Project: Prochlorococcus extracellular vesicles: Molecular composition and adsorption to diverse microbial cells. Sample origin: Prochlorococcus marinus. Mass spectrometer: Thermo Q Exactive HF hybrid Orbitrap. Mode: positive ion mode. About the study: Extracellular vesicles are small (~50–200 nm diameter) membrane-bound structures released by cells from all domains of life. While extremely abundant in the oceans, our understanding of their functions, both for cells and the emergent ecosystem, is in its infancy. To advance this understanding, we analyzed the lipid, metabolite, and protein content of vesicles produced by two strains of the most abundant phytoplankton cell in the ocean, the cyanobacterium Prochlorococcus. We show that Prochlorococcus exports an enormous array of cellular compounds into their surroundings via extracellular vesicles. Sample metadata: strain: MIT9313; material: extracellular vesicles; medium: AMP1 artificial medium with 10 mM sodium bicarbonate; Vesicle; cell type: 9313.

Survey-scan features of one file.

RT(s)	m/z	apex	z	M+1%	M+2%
963	850.734	7.2e4	-	-	-
963	698.747	3.8e4	-	-	-
963	84.012	3.6e4	-	-	-
963	153.066	3.6e4	-	-	-
964	654.783	1.3e5	-	-	-
964	162.981	4.4e4	-	-	-
964	234.077	3.7e4	-	-	-
964	234.956	3.7e4	-	-	-
965	536.828	2.1e5	-	-	-
966	115.060	5.0e4	-	-	-
968	122.097	4.4e4	-	-	-
969	697.801	4.9e4	-	-	-
969	144.081	4.5e4	-	-	-
969	199.119	3.5e4	-	-	-
970	126.078	6.1e4	-	-	-
970	186.160	3.7e4	-	-	-
971	656.780	3.7e4	-	-	-
971	149.071	3.6e4	-	-	-
972	87.069	6.2e4	-	-	-
972	99.069	3.8e4	-	-	-
972	130.123	3.5e4	-	-	-
974	245.201	4.5e4	-	-	-
974	314.998	3.8e4	-	-	-
975	143.120	4.9e4	-	-	-
975	259.255	4.0e4	-	-	-
975	513.844	3.8e4	-	-	-
975	158.027	3.6e4	-	-	-
975	452.395	3.6e4	-	-	-
975	87.075	1.8e5	-	-	-
975	208.133	3.7e4	-	-	-
976	309.041	1.7e5	-	-	-
977	493.858	2.2e5	-	-	-
977	449.147	8.7e4	-	-	-
977	648.784	8.1e4	-	-	-
977	172.153	4.0e4	-	-	-
978	746.763	5.8e4	-	-	-
978	88.087	4.0e4	-	-	-
978	460.846	3.9e4	-	-	-
978	100.025	3.8e4	-	-	-
979	353.936	3.7e4	-	-	-
